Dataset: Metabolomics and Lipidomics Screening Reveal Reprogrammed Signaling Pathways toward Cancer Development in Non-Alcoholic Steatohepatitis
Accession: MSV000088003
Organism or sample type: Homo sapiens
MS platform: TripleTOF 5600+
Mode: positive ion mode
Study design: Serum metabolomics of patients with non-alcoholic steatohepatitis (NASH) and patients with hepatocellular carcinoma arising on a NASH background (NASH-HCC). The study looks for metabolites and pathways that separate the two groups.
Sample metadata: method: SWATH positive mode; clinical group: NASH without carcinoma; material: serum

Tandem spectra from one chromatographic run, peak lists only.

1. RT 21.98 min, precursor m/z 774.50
#m/z;Relative intensity
184.074;0.543
185.077;0.121
739.468;0.047
752.556;0.036
754.537;0.069
755.581;0.052
756.556;0.327
757.557;0.195
758.238;0.035
758.570;0.214
759.581;0.118
760.587;1.000
761.590;0.530
762.593;0.164
763.593;0.051
764.542;0.056
767.549;0.126
768.579;0.207
769.573;0.119
770.582;0.130
771.593;0.037
772.580;0.105

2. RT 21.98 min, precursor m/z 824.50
#m/z;Relative intensity
184.073;0.277
185.076;0.042
761.451;0.046
785.452;0.048
786.451;0.028
800.544;0.029
804.558;0.113
805.561;0.071
806.571;1.000
807.575;0.639
808.577;0.276
809.583;0.087
810.603;0.331
811.611;0.210
812.617;0.124
813.629;0.065
818.519;0.044
819.520;0.029
820.528;0.282
821.535;0.150
822.536;0.110

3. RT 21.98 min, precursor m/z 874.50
#m/z;Relative intensity
298.996;0.272
527.259;0.302
543.229;0.287
575.508;0.603
576.504;0.299
599.509;1.000
600.508;0.597
601.518;0.462
602.529;0.238
603.533;0.504
627.531;0.357
806.565;0.316
850.561;0.420
851.587;0.471
855.543;0.357
856.566;0.310
857.525;0.457
858.555;0.433
859.538;0.433
869.549;0.232
872.533;0.409
874.492;0.540

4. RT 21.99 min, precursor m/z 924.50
#m/z;Relative intensity
298.996;0.263
625.521;0.743
626.532;0.377
627.536;0.723
628.541;0.370
844.530;0.234
887.582;0.234
901.534;0.723
902.488;0.257
902.560;0.346
903.504;0.269
906.544;0.313
907.544;0.580
908.552;0.259
909.554;0.324
910.549;0.324
911.440;0.314
919.471;0.288
920.484;0.288
921.482;0.239
922.468;0.256
924.513;1.000

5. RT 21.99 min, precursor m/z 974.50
#m/z;Relative intensity
820.514;0.349
844.524;0.555
845.540;0.365
951.474;0.347
951.556;0.429
954.608;0.240
955.545;0.375
957.583;0.458
958.658;0.564
959.429;0.242
961.457;0.972
961.659;0.322
962.393;0.215
962.455;0.539
963.473;1.000
963.651;0.270
964.470;0.540
964.837;0.322
965.499;0.432
967.531;0.312
967.644;0.230
969.401;0.284

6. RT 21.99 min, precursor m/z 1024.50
#m/z;Relative intensity
543.234;1.000
544.229;0.501
820.508;0.444
844.525;0.599
845.527;0.449
946.467;0.524
963.467;0.476
1001.514;0.462
1004.595;0.378
1005.723;0.648
1006.448;0.541
1006.557;0.327
1006.771;0.378
1010.435;0.433
1011.454;0.650
1013.387;0.597
1013.606;0.490
1016.564;0.654
1019.598;0.354
1020.407;0.329
1022.457;0.327
1022.725;0.330

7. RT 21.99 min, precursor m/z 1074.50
#m/z;Relative intensity
543.237;0.261
820.540;0.645
821.543;0.367
822.538;0.601
1050.479;0.235
1051.505;0.365
1052.665;0.260
1053.738;0.394
1054.597;0.572
1054.840;0.261
1055.568;0.314
1058.517;0.417
1060.698;0.261
1061.710;0.678
1063.639;0.313
1064.725;0.575
1066.721;0.366
1067.630;1.000
1068.640;0.630
1070.382;0.238
1070.767;0.525
1071.353;0.317

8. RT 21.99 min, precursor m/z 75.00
#m/z;Relative intensity
51.024;0.022
53.002;0.083
53.039;0.080
54.006;0.028
58.031;0.029
59.050;1.000
60.046;0.260
61.029;0.142
65.040;0.033
67.053;0.027
69.045;0.154
69.072;0.025
70.066;0.058

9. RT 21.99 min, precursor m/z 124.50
#m/z;Relative intensity
58.065;0.741
59.049;1.000
59.072;0.213
60.048;0.186
65.037;0.522
67.053;0.153
72.081;0.286
73.066;0.241
77.038;0.318
78.037;0.152
79.052;0.143
81.055;0.181
91.054;0.154
93.055;0.170
107.072;0.147
108.080;0.249
114.090;0.204
118.088;0.977
119.058;0.149
120.078;0.160
121.030;0.431
122.097;0.372

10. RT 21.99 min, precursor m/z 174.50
#m/z;Relative intensity
55.054;0.058
57.069;0.129
77.039;0.071
81.071;0.058
91.055;0.073
93.064;0.080
102.090;0.167
117.060;0.053
121.030;0.071
128.063;0.062
135.105;0.085
149.024;0.291
150.026;0.081
152.142;0.075
154.125;0.057
156.083;0.086
158.102;0.105
158.153;1.000
159.087;0.072
159.156;0.159
163.039;0.076
170.094;0.070

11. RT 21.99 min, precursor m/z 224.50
#m/z;Relative intensity
57.070;0.141
77.039;0.126
81.070;0.197
95.086;0.125
135.117;0.150
141.000;0.127
145.105;0.125
149.023;1.000
158.023;0.151
159.066;0.148
171.106;0.121
177.058;0.167
177.128;0.149
203.143;0.128
205.158;0.900
207.171;0.169
209.146;0.149
211.173;0.167
215.156;0.164
217.104;0.258
219.176;0.211
220.178;0.276

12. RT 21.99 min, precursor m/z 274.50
#m/z;Relative intensity
57.069;0.048
95.085;0.021
121.029;0.031
149.023;1.000
150.027;0.092
158.154;0.029
205.087;0.059
256.300;0.060
263.235;0.034
270.279;0.217
271.282;0.044

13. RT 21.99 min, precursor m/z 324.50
#m/z;Relative intensity
57.071;0.168
67.055;0.039
69.071;0.045
71.087;0.154
81.071;0.081
83.087;0.066
85.102;0.108
95.087;0.140
97.103;0.045
109.102;0.074
123.118;0.073
137.134;0.044
185.119;0.054
221.227;0.056
239.239;0.495
240.243;0.134
241.180;0.041
257.251;0.164
312.368;0.083
313.276;1.000
314.281;0.946
315.275;0.096

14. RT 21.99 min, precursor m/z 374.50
#m/z;Relative intensity
149.024;0.137
277.145;0.065
315.279;0.034
319.195;0.043
336.328;0.040
338.339;0.043
340.359;0.056
352.253;0.040
353.268;1.000
354.273;0.329
354.341;0.047
355.277;0.048
356.320;0.048
357.161;0.058
363.321;0.048
368.322;0.036
368.394;0.043
369.243;0.368
369.351;0.108
370.246;0.123
370.363;0.092
371.242;0.066

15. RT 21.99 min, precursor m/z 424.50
#m/z;Relative intensity
120.083;0.579
129.019;0.408
149.025;1.000
166.088;0.875
167.035;0.196
171.139;0.198
185.082;0.356
185.119;0.246
329.167;0.196
385.328;0.173
391.343;0.174
403.332;0.182
404.323;0.650
405.332;0.476
407.332;0.310
409.351;0.203
411.322;0.265
413.312;0.256
414.301;0.179
417.334;0.210
420.346;0.258
421.351;0.243

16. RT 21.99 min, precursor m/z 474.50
#m/z;Relative intensity
147.064;0.228
149.058;0.264
171.137;0.757
341.017;0.568
342.018;0.291
377.339;0.387
395.350;1.000
396.357;0.253
417.368;0.281
419.350;0.348
429.086;0.376
445.118;0.620
451.342;0.400
453.349;0.256
455.365;0.458
456.366;0.232
458.305;0.298
459.300;0.306
463.351;0.412
464.352;0.475
469.330;0.590
470.322;0.292

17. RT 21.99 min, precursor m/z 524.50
#m/z;Relative intensity
147.070;0.227
149.060;0.490
158.913;0.214
167.072;0.313
174.888;0.641
176.883;0.157
184.074;0.327
281.053;0.633
282.054;0.159
283.051;0.147
419.353;0.795
420.357;0.262
475.417;1.000
476.418;0.360
503.104;0.186
505.332;0.186
506.349;0.156
507.349;0.163
508.582;0.211
519.149;0.206
522.355;0.200
522.593;0.391

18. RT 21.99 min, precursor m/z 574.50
#m/z;Relative intensity
104.108;0.112
184.075;0.318
371.233;0.107
527.261;0.182
528.265;0.098
534.402;0.076
550.631;0.764
551.634;0.365
552.404;1.000
552.645;0.078
553.406;0.532
554.401;0.097
556.436;0.095
557.443;0.078
560.400;0.091
561.373;0.081
562.337;0.122
563.271;0.360
564.267;0.127
569.435;0.454
570.447;0.401
571.450;0.114

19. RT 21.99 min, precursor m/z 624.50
#m/z;Relative intensity
355.070;0.672
356.073;0.254
415.252;0.295
543.233;0.553
544.246;0.313
591.461;0.256
601.188;0.340
601.502;0.474
603.536;0.551
604.532;0.273
605.412;0.897
606.445;0.362
607.446;0.336
609.458;0.450
610.186;1.000
611.186;0.669
611.365;0.529
612.180;0.536
615.456;0.356
616.381;0.474
617.163;0.422
619.413;0.239

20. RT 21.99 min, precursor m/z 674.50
#m/z;Relative intensity
184.073;0.209
331.284;0.166
341.015;0.150
353.267;0.900
354.270;0.219
357.158;0.172
369.242;0.316
413.305;0.215
495.260;0.203
543.224;0.214
551.328;0.204
607.388;0.451
608.393;0.150
650.438;0.213
651.440;0.295
651.541;0.167
652.457;0.153
658.501;0.230
663.451;1.000
664.454;0.466
665.470;0.205
672.525;0.553

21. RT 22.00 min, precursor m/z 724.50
#m/z;Relative intensity
184.073;1.000
185.078;0.126
682.453;0.045
701.409;0.090
702.410;0.043
702.556;0.037
703.574;0.652
704.576;0.372
705.585;0.249
706.515;0.124
706.588;0.085
707.501;0.247
708.498;0.134
709.502;0.046
715.586;0.034
716.550;0.126
717.566;0.142
718.566;0.077
719.559;0.079
720.560;0.042
721.568;0.045
722.547;0.051

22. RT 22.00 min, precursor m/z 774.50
#m/z;Relative intensity
184.073;0.543
185.078;0.119
739.464;0.039
751.579;0.043
754.538;0.062
756.556;0.298
757.560;0.138
758.573;0.188
759.574;0.111
760.587;1.000
761.590;0.498
762.593;0.196
763.591;0.039
764.545;0.042
766.541;0.050
767.544;0.096
768.581;0.188
769.572;0.120
770.496;0.029
770.580;0.088
771.595;0.045
772.576;0.086

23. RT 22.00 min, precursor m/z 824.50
#m/z;Relative intensity
184.075;0.287
185.078;0.039
761.458;0.042
762.461;0.029
785.456;0.043
800.553;0.029
801.607;0.026
802.556;0.026
804.560;0.110
805.558;0.076
806.572;1.000
807.575;0.691
808.582;0.255
809.588;0.073
810.603;0.319
811.612;0.218
812.615;0.127
813.626;0.047
818.517;0.046
820.530;0.248
821.531;0.153
822.540;0.097

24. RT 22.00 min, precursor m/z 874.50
#m/z;Relative intensity
298.993;0.253
527.262;0.298
543.234;0.249
575.504;0.571
576.502;0.261
599.504;1.000
600.506;0.461
601.512;0.438
603.535;0.386
625.519;0.261
627.520;0.296
806.573;0.261
850.576;0.301
854.571;0.248
857.542;0.525
858.533;0.342
859.534;0.402
860.559;0.336
861.551;0.193
868.540;0.174
870.547;0.177
872.479;0.201

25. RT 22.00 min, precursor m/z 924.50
#m/z;Relative intensity
298.990;0.283
625.519;0.966
626.531;0.316
627.531;0.632
628.536;0.261
844.503;0.280
901.511;0.703
902.494;0.389
903.522;0.301
906.553;0.263
907.535;0.346
908.545;0.379
909.569;0.341
911.451;0.440
913.579;0.363
917.576;0.242
918.474;0.358
919.478;0.249
920.446;0.221
921.457;0.232
922.468;0.216
924.508;1.000

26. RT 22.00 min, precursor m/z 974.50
#m/z;Relative intensity
543.225;0.204
935.610;0.145
950.567;0.162
951.465;0.162
952.632;0.162
954.538;0.163
955.618;0.146
957.490;0.197
957.832;0.190
958.684;0.147
959.822;0.197
961.461;0.394
962.461;0.296
962.517;0.156
963.464;1.000
964.448;0.321
964.649;0.262
965.496;0.469
965.670;0.132
968.434;0.147
971.382;0.174
971.529;0.223

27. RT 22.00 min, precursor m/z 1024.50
#m/z;Relative intensity
543.231;0.951
820.550;0.451
824.551;0.477
845.518;0.423
911.465;0.564
1002.649;0.496
1003.625;0.592
1004.677;0.429
1006.636;0.498
1011.402;0.862
1011.530;0.661
1012.464;0.529
1012.635;0.498
1015.528;0.400
1015.689;0.399
1016.578;0.466
1018.725;0.597
1019.694;1.000
1020.543;0.863
1021.431;0.797
1022.686;0.504
1024.511;0.466

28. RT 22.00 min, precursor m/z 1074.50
#m/z;Relative intensity
543.231;0.400
590.352;0.381
616.399;0.293
741.501;0.383
798.556;0.353
844.514;0.590
911.444;0.471
1011.583;0.300
1058.898;0.457
1059.625;0.945
1060.028;0.356
1060.661;0.739
1062.694;0.356
1063.645;0.407
1065.655;0.385
1067.649;1.000
1067.738;0.384
1068.794;0.902
1069.635;0.333
1069.774;0.538
1070.800;0.333
1072.634;0.358

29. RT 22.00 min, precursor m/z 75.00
#m/z;Relative intensity
51.024;0.087
53.003;0.120
53.040;0.080
54.003;0.028
55.056;0.051
56.053;0.035
58.032;0.028
58.063;0.044
58.872;0.036
59.050;1.000
60.045;0.198
61.037;0.076
64.001;0.030
65.040;0.035
67.055;0.039
69.045;0.160
70.065;0.074

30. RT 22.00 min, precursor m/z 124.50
#m/z;Relative intensity
58.065;0.387
59.049;1.000
60.044;0.124
65.038;0.487
70.065;0.254
73.065;0.234
77.039;0.226
79.053;0.203
91.052;0.125
93.054;0.198
95.031;0.122
100.080;0.114
103.051;0.116
106.064;0.259
108.079;0.137
109.011;0.249
110.010;0.114
118.087;0.909
120.084;0.226
121.028;0.294
121.088;0.157
122.098;0.449

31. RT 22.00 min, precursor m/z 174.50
#m/z;Relative intensity
55.053;0.062
57.069;0.082
73.063;0.065
91.053;0.053
102.091;0.134
115.056;0.054
121.027;0.064
135.045;0.097
137.079;0.054
149.025;0.212
152.141;0.061
156.085;0.092
157.095;0.057
158.100;0.090
158.152;1.000
159.157;0.102
162.111;0.081
163.042;0.057
170.097;0.092
171.153;0.054
172.097;0.071
172.170;0.071

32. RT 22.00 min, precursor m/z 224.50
#m/z;Relative intensity
79.054;0.101
121.027;0.114
121.101;0.122
128.063;0.099
129.067;0.159
133.098;0.128
140.999;0.120
145.097;0.108
149.023;1.000
150.025;0.127
159.062;0.157
202.165;0.105
203.139;0.105
205.158;0.642
206.162;0.141
207.162;0.125
210.102;0.153
217.111;0.210
217.180;0.109
219.056;0.106
219.177;0.196
220.181;0.362

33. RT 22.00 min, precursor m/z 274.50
#m/z;Relative intensity
57.071;0.051
71.087;0.026
121.030;0.034
149.025;1.000
150.027;0.122
158.154;0.069
201.045;0.038
205.086;0.075
245.230;0.021
247.245;0.020
256.303;0.063
257.249;0.029
263.238;0.035
270.281;0.404
271.284;0.068

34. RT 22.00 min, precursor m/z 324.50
#m/z;Relative intensity
57.071;0.145
67.055;0.043
69.070;0.043
71.087;0.131
81.070;0.079
83.086;0.052
85.102;0.092
95.086;0.114
97.103;0.039
109.102;0.065
123.118;0.076
137.133;0.045
185.118;0.077
221.228;0.044
239.238;0.464
240.241;0.116
241.180;0.061
257.250;0.148
312.365;0.145
313.275;1.000
314.280;0.499
315.273;0.121

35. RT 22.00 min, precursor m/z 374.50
#m/z;Relative intensity
149.024;0.167
277.146;0.093
315.282;0.043
319.299;0.059
336.326;0.046
337.317;0.050
338.338;0.063
340.358;0.075
346.216;0.054
353.267;1.000
354.271;0.289
354.337;0.090
355.088;0.055
356.312;0.050
357.162;0.103
363.312;0.061
368.392;0.072
369.240;0.393
369.355;0.143
370.249;0.089
370.347;0.117
371.243;0.082

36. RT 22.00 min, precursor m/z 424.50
#m/z;Relative intensity
120.080;0.575
129.018;0.212
149.022;1.000
166.085;0.704
167.032;0.157
171.139;0.304
185.079;0.256
185.118;0.159
239.152;0.198
401.334;0.187
403.231;0.141
404.313;0.449
405.332;0.320
407.320;0.249
413.229;0.228
413.309;0.170
414.306;0.147
415.248;0.137
417.334;0.164
419.343;0.148
420.340;0.312
421.344;0.359

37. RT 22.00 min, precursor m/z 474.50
#m/z;Relative intensity
171.138;0.981
223.171;0.283
341.018;0.628
367.355;0.306
377.341;0.430
395.356;0.935
401.266;0.357
417.370;0.343
419.353;0.526
429.086;0.432
431.357;0.291
445.124;0.650
446.116;0.320
454.367;0.312
455.362;0.634
459.295;0.313
462.338;0.331
463.359;0.617
464.361;0.962
465.363;0.657
468.395;0.387
469.319;1.000

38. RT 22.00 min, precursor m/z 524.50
#m/z;Relative intensity
147.068;0.174
149.061;0.557
158.913;0.187
167.071;0.293
174.886;0.554
176.887;0.126
184.075;0.291
281.053;0.592
282.055;0.147
415.039;0.120
419.352;0.947
420.354;0.305
475.416;1.000
476.419;0.420
503.106;0.167
503.342;0.191
507.363;0.131
508.581;0.205
519.144;0.155
520.343;0.126
522.358;0.141
522.585;0.341

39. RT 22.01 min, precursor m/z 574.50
#m/z;Relative intensity
104.108;0.109
184.075;0.424
313.275;0.108
371.227;0.197
527.253;0.294
550.630;0.830
551.634;0.465
552.405;1.000
552.629;0.103
553.407;0.600
554.434;0.127
559.466;0.126
560.410;0.105
561.372;0.169
562.330;0.110
562.394;0.099
563.265;0.391
564.282;0.114
569.430;0.653
570.440;0.342
571.436;0.155
572.430;0.107

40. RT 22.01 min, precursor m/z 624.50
#m/z;Relative intensity
355.074;0.527
415.256;0.227
543.233;0.455
591.461;0.251
600.499;0.286
601.191;0.323
601.511;0.388
603.538;0.378
605.406;0.540
606.439;0.580
607.449;0.469
609.457;0.385
610.185;1.000
611.187;0.555
611.357;0.303
612.180;0.317
615.463;0.313
616.376;0.315
617.162;0.458
617.448;0.225
619.161;0.298
621.408;0.235

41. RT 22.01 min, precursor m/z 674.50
#m/z;Relative intensity
184.074;0.206
331.283;0.193
353.267;0.816
354.268;0.149
357.158;0.165
369.242;0.191
413.304;0.213
429.088;0.167
495.266;0.229
543.230;0.288
551.327;0.276
607.387;0.361
650.435;0.210
651.457;0.352
651.535;0.229
652.512;0.231
658.508;0.157
663.453;1.000
664.458;0.575
665.440;0.334
670.534;0.151
672.522;0.633

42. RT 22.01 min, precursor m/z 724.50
#m/z;Relative intensity
184.073;1.000
185.075;0.121
682.460;0.046
683.462;0.035
701.409;0.078
701.551;0.050
702.537;0.044
703.574;0.770
704.576;0.338
705.584;0.233
706.555;0.178
707.502;0.227
708.502;0.104
709.506;0.076
716.548;0.130
717.565;0.096
718.563;0.104
719.564;0.057
720.569;0.033
721.512;0.036
721.572;0.039
722.551;0.038

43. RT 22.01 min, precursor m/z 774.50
#m/z;Relative intensity
184.073;0.607
185.078;0.111
739.473;0.033
751.571;0.038
752.558;0.033
753.568;0.026
754.536;0.032
755.582;0.030
756.554;0.337
757.562;0.152
758.567;0.204
759.572;0.124
760.585;1.000
761.588;0.528
762.591;0.162
763.593;0.052
767.546;0.117
768.579;0.211
769.586;0.129
770.571;0.101
771.544;0.075
772.561;0.111

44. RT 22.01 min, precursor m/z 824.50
#m/z;Relative intensity
184.074;0.266
185.078;0.038
761.455;0.059
785.451;0.051
786.470;0.031
800.546;0.038
801.578;0.032
804.556;0.123
805.566;0.077
806.571;1.000
807.576;0.633
808.580;0.257
809.584;0.083
810.603;0.312
811.614;0.169
812.620;0.138
813.614;0.056
818.510;0.045
819.524;0.032
820.530;0.316
821.532;0.147
822.539;0.102

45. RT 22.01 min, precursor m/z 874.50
#m/z;Relative intensity
527.252;0.259
543.229;0.193
575.499;0.638
576.507;0.234
599.505;1.000
600.505;0.543
601.513;0.521
602.525;0.268
603.530;0.454
625.518;0.343
627.529;0.296
806.566;0.207
850.561;0.268
851.586;0.300
852.558;0.380
854.568;0.346
857.518;0.392
859.535;0.361
860.536;0.256
868.511;0.210
872.558;0.424
874.493;0.787

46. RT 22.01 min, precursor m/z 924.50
#m/z;Relative intensity
298.989;0.237
625.514;0.885
626.519;0.406
627.529;0.597
628.538;0.344
885.545;0.263
900.506;0.239
901.517;0.715
902.535;0.642
903.504;0.297
904.517;0.255
907.515;0.282
908.538;0.308
909.542;0.335
910.531;0.334
911.442;0.346
911.569;0.346
918.468;0.289
919.464;0.242
920.457;0.273
921.468;0.216
924.502;1.000

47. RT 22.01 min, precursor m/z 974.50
#m/z;Relative intensity
820.524;0.483
844.522;0.311
950.559;0.389
951.543;0.272
953.586;0.249
954.701;0.284
955.524;0.470
957.617;0.367
958.625;0.331
959.413;0.236
959.645;0.236
960.874;0.212
961.454;0.882
961.525;0.310
962.478;0.226
963.465;1.000
963.789;0.322
964.464;0.489
965.470;0.405
969.421;0.379
970.379;0.239
972.365;0.298

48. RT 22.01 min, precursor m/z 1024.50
#m/z;Relative intensity
543.229;0.963
562.349;0.399
820.499;0.606
844.526;0.462
845.518;0.370
963.490;0.660
1001.302;0.503
1001.660;0.798
1005.700;0.400
1006.555;0.467
1006.748;1.000
1007.442;0.600
1011.561;0.505
1013.518;0.436
1013.669;0.504
1014.406;0.405
1015.747;0.911
1016.472;0.469
1016.742;0.402
1020.413;0.805
1020.618;0.540
1022.622;0.470

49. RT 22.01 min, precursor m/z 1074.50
#m/z;Relative intensity
741.526;0.489
793.512;0.451
798.567;0.354
800.521;0.503
820.535;0.510
844.533;0.807
1050.477;0.461
1051.647;0.808
1052.584;0.577
1054.845;0.405
1058.578;0.463
1062.737;0.378
1065.598;0.615
1067.302;0.554
1067.473;0.352
1067.615;0.465
1068.678;0.526
1068.779;1.000
1069.315;0.291
1069.651;0.500
1070.308;0.291
1072.659;0.381

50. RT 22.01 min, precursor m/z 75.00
#m/z;Relative intensity
51.024;0.041
53.002;0.111
53.039;0.102
55.054;0.039
56.049;0.031
58.878;0.022
59.050;1.000
60.045;0.192
61.034;0.120
65.039;0.044
68.052;0.022
69.045;0.154
70.066;0.039
72.082;0.024

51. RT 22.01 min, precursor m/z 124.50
#m/z;Relative intensity
58.030;0.127
58.065;0.569
59.049;0.636
59.072;0.163
60.045;0.094
65.038;0.366
70.066;0.104
72.082;0.135
73.065;0.127
77.038;0.170
79.055;0.098
91.053;0.138
93.055;0.130
100.077;0.107
106.066;0.110
107.073;0.143
108.081;0.230
109.009;0.159
114.093;0.096
118.086;1.000
121.026;0.289
122.094;0.282

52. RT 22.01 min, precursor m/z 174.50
#m/z;Relative intensity
55.053;0.044
57.069;0.065
65.038;0.053
91.052;0.047
93.057;0.044
102.090;0.105
121.026;0.066
130.065;0.046
131.090;0.050
135.042;0.051
149.022;0.219
150.026;0.056
156.081;0.084
158.099;0.060
158.153;1.000
159.157;0.106
162.120;0.050
163.120;0.044
170.093;0.062
171.104;0.058
171.144;0.043
172.098;0.069

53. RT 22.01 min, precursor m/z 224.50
#m/z;Relative intensity
55.054;0.116
57.071;0.149
69.071;0.133
77.039;0.117
81.071;0.103
95.086;0.119
119.087;0.115
121.031;0.129
129.070;0.129
141.001;0.164
145.102;0.176
149.025;1.000
150.033;0.100
158.027;0.164
159.066;0.226
173.083;0.178
177.058;0.177
203.072;0.155
205.160;0.685
217.110;0.231
219.178;0.297
220.183;0.322

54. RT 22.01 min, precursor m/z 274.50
#m/z;Relative intensity
57.070;0.043
71.087;0.033
121.030;0.029
149.025;1.000
150.028;0.148
158.156;0.088
201.047;0.030
205.088;0.048
247.243;0.021
256.301;0.066
263.238;0.030
270.281;0.507
271.286;0.151

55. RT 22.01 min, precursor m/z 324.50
#m/z;Relative intensity
57.070;0.104
67.055;0.030
69.070;0.034
71.086;0.084
81.071;0.045
83.086;0.039
85.102;0.063
95.086;0.084
109.101;0.049
121.102;0.032
123.118;0.055
137.132;0.034
139.111;0.030
185.119;0.081
239.238;0.418
240.242;0.091
241.182;0.066
257.248;0.118
312.364;0.094
313.275;1.000
314.279;0.395
315.267;0.106

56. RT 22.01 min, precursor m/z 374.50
#m/z;Relative intensity
109.100;0.040
149.023;0.167
161.133;0.040
277.147;0.063
319.192;0.049
336.323;0.051
337.314;0.069
338.339;0.042
340.354;0.069
353.264;1.000
354.268;0.351
354.331;0.099
357.157;0.097
361.248;0.055
363.309;0.062
368.310;0.063
368.387;0.050
369.237;0.347
369.350;0.121
370.240;0.138
370.341;0.097
371.241;0.072

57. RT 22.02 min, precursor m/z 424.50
#m/z;Relative intensity
120.081;0.708
129.018;0.207
133.094;0.166
149.023;1.000
166.086;0.994
171.139;0.672
185.082;0.212
259.155;0.168
387.322;0.168
391.341;0.161
401.258;0.198
401.346;0.182
403.319;0.187
404.318;0.633
405.326;0.626
407.328;0.307
408.324;0.207
411.330;0.300
413.361;0.185
417.333;0.229
420.342;0.342
421.349;0.378

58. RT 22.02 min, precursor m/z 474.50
#m/z;Relative intensity
149.060;0.473
171.138;1.000
341.020;0.822
363.312;0.363
369.121;0.349
377.344;0.485
395.355;0.858
417.374;0.388
419.356;0.536
429.088;0.651
445.120;0.729
446.128;0.379
447.348;0.362
451.360;0.386
454.376;0.406
455.369;0.570
457.358;0.376
463.357;0.660
464.362;0.857
465.362;0.627
469.326;0.953
470.321;0.394

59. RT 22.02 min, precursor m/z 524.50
#m/z;Relative intensity
107.050;0.174
147.067;0.173
149.060;0.564
158.913;0.220
167.072;0.314
174.887;0.568
184.076;0.300
281.053;0.528
282.053;0.149
419.353;0.947
420.360;0.354
475.418;1.000
476.423;0.431
503.114;0.144
503.327;0.213
505.333;0.166
506.358;0.191
508.583;0.180
510.387;0.145
519.149;0.201
522.358;0.167
522.593;0.379

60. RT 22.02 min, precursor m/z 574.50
#m/z;Relative intensity
104.107;0.115
184.074;0.406
313.276;0.120
371.228;0.193
527.262;0.275
534.386;0.106
550.630;0.978
551.631;0.502
552.406;1.000
553.411;0.363
553.457;0.104
554.411;0.184
559.443;0.121
560.468;0.131
561.387;0.196
562.333;0.176
563.272;0.246
564.275;0.100
565.446;0.100
569.433;0.678
570.442;0.262
571.448;0.111

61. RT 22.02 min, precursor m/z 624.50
#m/z;Relative intensity
355.071;0.598
356.071;0.257
415.256;0.228
543.232;0.546
591.464;0.227
600.500;0.271
601.190;0.247
601.508;0.454
603.532;0.513
605.401;0.688
606.420;0.623
607.445;0.490
609.461;0.328
610.184;1.000
611.183;0.588
611.369;0.253
612.186;0.511
615.454;0.370
616.379;0.458
617.160;0.356
617.401;0.315
621.411;0.225

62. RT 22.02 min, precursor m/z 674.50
#m/z;Relative intensity
184.073;0.185
341.185;0.150
353.265;0.779
354.264;0.154
357.156;0.206
369.237;0.264
413.305;0.157
429.087;0.166
495.264;0.205
543.233;0.252
551.321;0.287
607.388;0.296
608.390;0.153
650.429;0.269
651.451;0.231
651.524;0.271
658.517;0.147
663.453;1.000
664.447;0.566
665.450;0.187
671.433;0.241
672.529;0.613

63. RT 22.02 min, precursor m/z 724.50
#m/z;Relative intensity
184.074;1.000
185.078;0.127
683.578;0.046
700.592;0.033
701.403;0.072
701.553;0.042
702.557;0.033
703.574;0.750
704.578;0.374
705.587;0.229
706.544;0.242
707.505;0.237
708.502;0.112
709.500;0.080
711.551;0.032
713.593;0.033
716.547;0.187
717.568;0.130
718.563;0.073
719.573;0.083
721.521;0.071
722.549;0.035
